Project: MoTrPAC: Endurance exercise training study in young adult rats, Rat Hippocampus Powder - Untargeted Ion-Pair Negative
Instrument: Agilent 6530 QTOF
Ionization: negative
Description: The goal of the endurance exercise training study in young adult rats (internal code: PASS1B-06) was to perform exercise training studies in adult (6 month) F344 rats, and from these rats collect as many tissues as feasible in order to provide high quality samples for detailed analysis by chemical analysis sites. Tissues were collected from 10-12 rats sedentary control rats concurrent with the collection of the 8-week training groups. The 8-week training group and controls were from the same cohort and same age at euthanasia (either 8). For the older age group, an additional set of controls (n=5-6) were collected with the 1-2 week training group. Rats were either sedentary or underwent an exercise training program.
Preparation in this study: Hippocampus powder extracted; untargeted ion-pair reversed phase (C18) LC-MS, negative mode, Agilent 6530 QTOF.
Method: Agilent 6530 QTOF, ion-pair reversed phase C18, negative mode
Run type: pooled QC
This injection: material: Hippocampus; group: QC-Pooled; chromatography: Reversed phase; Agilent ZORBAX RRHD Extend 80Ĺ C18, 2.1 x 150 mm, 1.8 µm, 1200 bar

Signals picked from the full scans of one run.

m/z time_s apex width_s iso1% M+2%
1135.052 852 1.7e3 24 - -
1066.040 852 1.6e3 11 - -
993.027 852 1.6e3 24 - -
968.030 852 1.5e3 7 - -
1046.049 852 1.4e3 11 - -
1009.032 852 1.4e3 17 - -
1065.021 852 1.3e3 4 - -
999.040 852 1.3e3 15 - -
959.026 852 1.3e3 21 - -
995.042 852 1.2e3 21 - -
990.034 852 1.1e3 10 - -
975.012 852 1.1e3 5 - -
826.765 853 4.2e3 10 - -
1166.662 853 3.8e3 10 - -
656.815 853 3.1e3 11 - -
1139.019 853 2.2e3 7 - -
1089.013 853 2.0e3 25 - -
1091.032 853 2.0e3 10 - -
953.011 853 1.9e3 10 74 -
1093.020 853 1.9e3 22 - -
1127.018 853 1.9e3 22 - -
1179.023 853 1.8e3 6 - -
1173.017 853 1.8e3 7 - -
1129.022 853 1.7e3 24 - -
1022.027 853 1.7e3 7 - -
1081.016 853 1.5e3 6 - -
1035.008 853 1.4e3 10 - -
1016.027 853 1.4e3 9 - -
1015.021 853 1.3e3 14 - -
1088.028 853 1.2e3 6 - -
955.994 853 1.2e3 9 - -
1171.017 854 2.0e3 18 - -
1191.027 854 1.9e3 26 - -
1001.007 854 1.9e3 25 - -
1193.022 854 1.8e3 29 - -
824.355 854 1.8e3 5 - -
1169.036 854 1.7e3 11 - -
1124.025 854 1.7e3 7 - -
1110.036 854 1.7e3 10 90 -
1158.060 854 1.6e3 13 - -
1131.031 854 1.6e3 10 - -
1043.012 854 1.6e3 19 - -
512.295 854 1.6e3 20 - -
1156.054 854 1.6e3 7 - -
1059.020 854 1.5e3 10 - -
1045.016 854 1.5e3 20 - -
1026.014 854 1.5e3 13 - -
999.013 854 1.3e3 19 - -
1020.046 854 1.2e3 11 - -
974.020 854 1.1e3 10 - -
1056.037 855 1.9e3 23 - -
1163.043 855 1.9e3 7 - -
1013.036 855 1.4e3 16 - -
914.031 855 1.3e3 15 - -
1019.040 855 1.1e3 10 - -
932.020 855 1.1e3 9 - -
962.032 855 1.0e3 12 - -
586.316 855 1.0e3 6 - -
484.265 856 4.4e3 20 - -
741.786 856 3.9e3 10 - -
130.942 856 2.8e3 43 - -
739.375 856 2.7e3 7 - -
1176.032 856 2.2e3 20 - -
1141.019 856 2.1e3 24 - -
1122.036 856 2.1e3 9 - -
1048.026 856 2.1e3 30 - -
1161.015 856 2.0e3 19 - -
1113.017 856 1.9e3 13 - -
1107.012 856 1.8e3 19 - -
1146.025 856 1.8e3 31 84 -
1184.028 856 1.8e3 9 - -
1087.012 856 1.7e3 20 - -
1091.012 856 1.7e3 8 - -
1109.012 856 1.6e3 33 - -
1104.040 856 1.6e3 12 - -
1068.037 856 1.5e3 13 - -
1020.021 856 1.4e3 20 - -
1097.011 856 1.4e3 20 - -
1063.010 856 1.4e3 27 - -
1037.010 856 1.4e3 27 - -
1011.004 856 1.4e3 8 - -
1047.011 856 1.3e3 20 - -
316.912 856 1.3e3 11 - -
1022.049 856 1.3e3 18 - -
939.011 856 1.3e3 22 - -
919.004 856 1.3e3 10 - -
998.019 856 1.3e3 20 - -
993.006 856 1.3e3 19 - -
1005.005 856 1.2e3 5 - -
963.005 856 1.1e3 23 - -
1040.018 857 3.0e3 17 54 79
468.275 857 2.5e3 32 - -
1160.027 857 2.4e3 13 - -
391.279 857 2.3e3 16 - -
1114.030 857 2.2e3 20 - -
1143.021 857 2.1e3 21 - -
1092.028 857 2.0e3 27 - -
1159.020 857 2.0e3 24 - -
1117.020 857 1.9e3 10 - -
1105.036 857 1.9e3 16 - -
1165.028 857 1.7e3 8 - -
1029.018 857 1.7e3 16 - -
1074.039 857 1.7e3 15 - -
1095.011 857 1.7e3 17 - -
1054.027 857 1.6e3 24 - -
1078.035 857 1.6e3 19 - -
988.022 857 1.5e3 34 - -
979.004 857 1.5e3 11 - -
640.383 857 1.4e3 8 - -
928.025 857 1.1e3 9 - -
935.005 857 1.0e3 15 - -
1119.019 858 2.3e3 18 - -
1125.015 858 2.1e3 26 - -
494.280 858 2.1e3 13 - -
1151.017 858 1.9e3 18 104 -
1012.039 858 1.8e3 18 - -
1157.015 858 1.7e3 14 - -
1008.016 858 1.7e3 20 - -
1090.023 858 1.7e3 11 - -
1065.014 858 1.7e3 15 - -
1133.021 858 1.5e3 20 - -
1055.014 858 1.4e3 18 - -
946.998 858 1.4e3 16 - -
957.012 858 1.3e3 12 - -
1003.007 858 1.2e3 33 - -
1178.044 859 2.1e3 16 - -
1132.045 859 1.7e3 25 - -
389.301 860 2.9e3 10 - -
1144.024 860 2.1e3 9 82 -
1181.021 860 2.0e3 17 103 -
1163.017 860 2.0e3 26 - -
327.187 860 1.8e3 19 - -
1116.034 860 1.7e3 11 - -
1115.012 860 1.7e3 15 - -
1177.018 860 1.7e3 14 - -
1077.011 860 1.7e3 26 - -
1067.020 860 1.6e3 18 - -
1010.019 860 1.6e3 32 - -
1018.023 860 1.6e3 18 - -
1022.014 860 1.6e3 27 - -
1051.006 860 1.5e3 14 - -
1188.054 860 1.4e3 9 - -
1000.022 860 1.4e3 22 - -
1004.010 860 1.4e3 12 - -
940.001 860 1.2e3 12 - -
966.027 860 1.2e3 13 - -
141.014 860 1.1e3 4 - -
429.142 861 3.6e3 5 - -
1063.121 861 3.4e3 5 - -
673.401 861 2.4e3 5 - -
517.092 861 2.2e3 5 - -
674.404 861 1.8e3 5 - -
1002.012 861 1.8e3 14 - -
1150.025 861 1.8e3 18 - -
1024.009 861 1.7e3 8 - -
1060.020 861 1.7e3 30 - -
1103.014 861 1.6e3 29 - -
1030.021 861 1.6e3 9 87 -
1147.019 861 1.6e3 12 - -
1026.034 861 1.3e3 23 - -
859.969 862 4.4e3 5 34 -
432.117 862 4.2e3 5 - -
978.145 862 4.1e3 5 - -
764.497 862 4.0e3 7 43 -
467.275 862 3.5e3 20 - -
328.135 862 3.0e3 5 - -
598.295 862 2.3e3 7 - -
748.502 862 2.1e3 6 - -
750.387 862 2.1e3 6 - -
1174.027 862 2.0e3 20 - -
1158.025 862 2.0e3 32 - -
1132.023 862 1.8e3 10 - -
1028.010 862 1.8e3 12 - -
1052.018 862 1.8e3 21 - -
1072.020 862 1.7e3 17 - -
390.301 862 1.7e3 23 - -
1098.023 862 1.6e3 36 - -
1057.017 862 1.5e3 22 - -
596.120 862 1.5e3 7 - -
1022.996 862 1.5e3 13 - -
994.019 862 1.4e3 8 - -
775.450 862 1.3e3 8 - -
96.958 862 1.3e3 5 - -
950.017 862 1.2e3 11 - -
960.017 862 1.2e3 20 - -
958.009 862 1.2e3 25 - -
776.990 862 1.1e3 5 - -
519.296 862 1.0e3 5 - -
1053.074 862 1.0e3 9 - -
965.000 862 1.0e3 13 - -
586.316 863 2.1e3 10 - -
1165.030 863 1.5e3 8 - -
776.020 863 1.3e3 9 - -
912.011 863 1.1e3 21 - -
585.274 864 4.2e3 7 - -
563.293 864 3.9e3 7 - -
840.200 864 2.8e3 6 - -
670.249 864 2.8e3 7 - -
755.225 864 2.5e3 8 - -
1106.019 864 2.2e3 11 - -
1142.030 864 2.1e3 27 - -
1138.028 864 2.0e3 20 - -
1118.022 864 1.9e3 16 - -
1186.114 864 1.8e3 10 - -
1079.019 864 1.8e3 21 - -
1180.027 864 1.8e3 14 - -
1058.021 864 1.7e3 12 - -
1162.032 864 1.7e3 17 - -
1006.009 864 1.7e3 11 - -
1168.036 864 1.7e3 20 - -
471.991 864 1.7e3 19 - -
1154.025 864 1.6e3 19 - -
632.262 864 1.6e3 14 - -
1059.005 864 1.6e3 21 - -
1032.017 864 1.5e3 19 - -
563.343 864 1.5e3 7 - -
1095.121 864 1.4e3 8 - -
1017.007 864 1.4e3 13 - -
1014.020 864 1.3e3 26 - -
497.300 864 1.3e3 13 - -
978.015 864 1.3e3 20 - -
527.326 864 1.3e3 7 - -
930.009 864 1.2e3 32 - -
987.006 864 1.2e3 16 - -
924.014 864 1.1e3 7 - -
467.096 865 3.2e3 8 - -
379.146 865 2.6e3 7 - -
1120.028 865 2.2e3 30 - -
1194.028 865 2.0e3 19 - -
925.174 865 2.0e3 7 - -
1100.026 865 2.0e3 14 - -
1010.150 865 1.9e3 6 - -
1130.021 865 1.9e3 13 - -
1046.016 865 1.9e3 12 - -
1175.014 865 1.7e3 21 - -
1156.029 865 1.7e3 25 - -
955.979 865 1.5e3 14 - -
1021.005 865 1.4e3 10 - -
1027.006 865 1.4e3 12 - -
407.255 865 1.3e3 16 - -
966.008 865 1.3e3 19 79 -
970.019 865 1.3e3 25 96 -
461.146 865 1.2e3 9 - -
952.012 865 1.2e3 17 - -
917.996 865 1.2e3 13 - -
914.010 865 1.1e3 12 - -
379.152 866 2.6e3 7 - -
1084.038 866 2.2e3 11 - -
1110.030 866 2.0e3 6 - -
1134.023 866 2.0e3 11 78 -
1070.016 866 1.9e3 14 - -
1166.026 866 1.8e3 10 - -
542.312 866 1.6e3 14 - -
1122.040 866 1.5e3 15 - -
1086.026 866 1.5e3 21 - -
1036.038 866 1.4e3 9 - -
1005.016 866 1.3e3 22 - -
787.234 866 1.3e3 7 - -
1009.016 866 1.2e3 10 - -
617.282 866 1.0e3 4 - -
637.048 867 3.8e3 8 23 -
552.073 867 3.3e3 8 - -
496.301 867 3.2e3 19 - -
475.309 867 3.0e3 5 - -
722.024 867 3.0e3 6 35 -
891.981 867 2.0e3 13 36 -
1170.047 867 1.8e3 14 - -
1178.030 867 1.8e3 15 - -
1102.033 867 1.8e3 20 - -
1192.023 867 1.8e3 12 - -
1076.023 867 1.8e3 16 - -
1044.016 867 1.7e3 27 - -
1082.031 867 1.7e3 27 - -
1184.034 867 1.7e3 22 86 102
1030.005 867 1.7e3 22 - -
1190.026 867 1.7e3 29 - -
1096.018 867 1.6e3 15 - -
648.319 867 1.6e3 8 - -
944.007 867 1.5e3 22 - -
1151.027 867 1.5e3 18 - -
948.006 867 1.4e3 21 - -
486.865 867 1.1e3 5 - -
1170.025 868 1.9e3 20 - -
1126.034 868 1.9e3 24 - -
1172.024 868 1.8e3 13 - -
1182.046 868 1.7e3 9 - -
1048.009 868 1.7e3 14 - -
1094.035 868 1.7e3 12 - -
498.287 868 1.6e3 17 - -
1016.015 868 1.6e3 11 - -
1157.031 868 1.5e3 20 - -
495.314 868 1.4e3 13 - -
942.033 868 1.3e3 12 - -
1015.006 868 1.2e3 12 - -
989.025 868 1.0e3 12 - -
503.372 869 2.6e3 7 - -
807.000 869 2.1e3 12 - -
1164.032 869 2.1e3 31 - -
1108.030 869 1.7e3 20 - -
1128.033 869 1.7e3 9 - -
1034.004 869 1.7e3 21 79 -
1162.041 869 1.6e3 8 - -
1024.017 869 1.4e3 15 - -
1007.003 869 1.2e3 29 - -
1078.023 870 1.7e3 5 - -
1112.020 870 1.6e3 16 - -
939.991 870 1.5e3 12 - -
1139.035 870 1.5e3 17 - -
469.017 870 1.4e3 23 - -
472.326 870 1.3e3 6 - -
1101.027 870 1.2e3 10 - -
959.011 870 1.2e3 15 - -
1055.008 870 1.1e3 17 - -
1144.036 871 2.1e3 16 - -
1134.043 871 1.9e3 14 - -
1095.038 871 1.4e3 16 - -
1081.022 871 1.2e3 10 - -
886.036 872 4.3e3 5 - -
471.262 872 2.3e3 7 - -
826.780 872 2.0e3 22 - -
656.826 872 1.8e3 20 - -
685.277 872 1.8e3 6 - -
540.287 872 1.6e3 10 - -
1097.028 872 1.2e3 5 - -
1087.027 872 1.2e3 7 - -
389.301 873 4.1e3 38 - -
1197.695 873 4.0e3 8 - -
1153.670 873 2.9e3 9 - -
571.842 873 1.8e3 23 - -
489.355 873 1.4e3 7 - -
1198.713 874 2.5e3 6 - -
1113.624 874 2.2e3 10 - -
1196.044 874 1.9e3 19 - -
1194.044 874 1.8e3 15 - -
1064.023 874 1.7e3 19 - -
1158.653 874 1.6e3 7 - -
1062.025 874 1.6e3 6 - -
1130.022 874 1.5e3 12 - -
985.002 874 1.3e3 23 - -
1054.013 874 1.3e3 12 - -
574.300 874 1.3e3 6 - -
1000.008 874 1.2e3 10 - -
1056.032 874 1.2e3 13 - -
976.013 874 1.0e3 13 - -
309.171 875 4.0e3 6 - -
1058.025 875 1.5e3 13 - -
231.943 875 1.4e3 9 - -
1073.033 875 1.2e3 7 - -
994.024 875 1.1e3 5 - -
962.014 875 1.1e3 17 - -
821.023 876 4.8e3 10 - -
810.588 876 3.0e3 31 - -
573.306 876 2.7e3 8 - -
1068.608 876 2.5e3 8 - -
543.358 876 2.0e3 5 - -
1148.026 876 1.7e3 17 - -
1078.022 876 1.7e3 11 - -
314.165 876 1.6e3 9 - -
1046.007 876 1.5e3 12 - -
1116.025 876 1.4e3 13 65 -
1020.016 876 1.4e3 11 - -
1006.018 876 1.4e3 20 - -
1080.014 876 1.3e3 14 - -
1198.038 876 1.3e3 14 - -
984.982 876 1.3e3 10 - -
1100.040 876 1.2e3 12 - -
1127.034 876 1.2e3 9 - -
1008.009 876 1.2e3 11 94 -
823.595 876 1.1e3 14 - -
469.025 876 1.1e3 15 - -
992.995 876 1.1e3 13 - -
907.009 876 1.1e3 6 - -
279.160 877 2.8e3 9 - -
518.261 877 2.8e3 11 - -
505.338 877 2.4e3 8 - -
767.437 877 2.2e3 6 - -
497.299 877 2.0e3 8 - -
754.513 877 1.8e3 5 - -
652.072 877 1.8e3 9 50 -
482.125 877 1.8e3 9 - -
512.308 877 1.8e3 24 - -
1152.020 877 1.6e3 18 - -
688.214 877 1.6e3 5 - -
578.366 877 1.5e3 8 - -
491.314 877 1.4e3 12 - -
1166.026 877 1.3e3 7 - -
992.004 877 1.3e3 12 - -
1042.020 877 1.2e3 9 - -
998.010 877 1.1e3 11 - -
227.198 878 4.6e3 8 - -
745.458 878 4.2e3 5 - -
982.010 878 2.2e3 8 - -
632.272 878 2.1e3 13 - -
478.144 878 2.1e3 8 - -
1070.197 878 1.7e3 8 - -
1124.019 878 1.4e3 15 - -
773.189 878 1.4e3 6 - -
1026.008 878 1.3e3 14 - -
587.320 878 1.3e3 20 - -
1172.023 878 1.2e3 9 - -
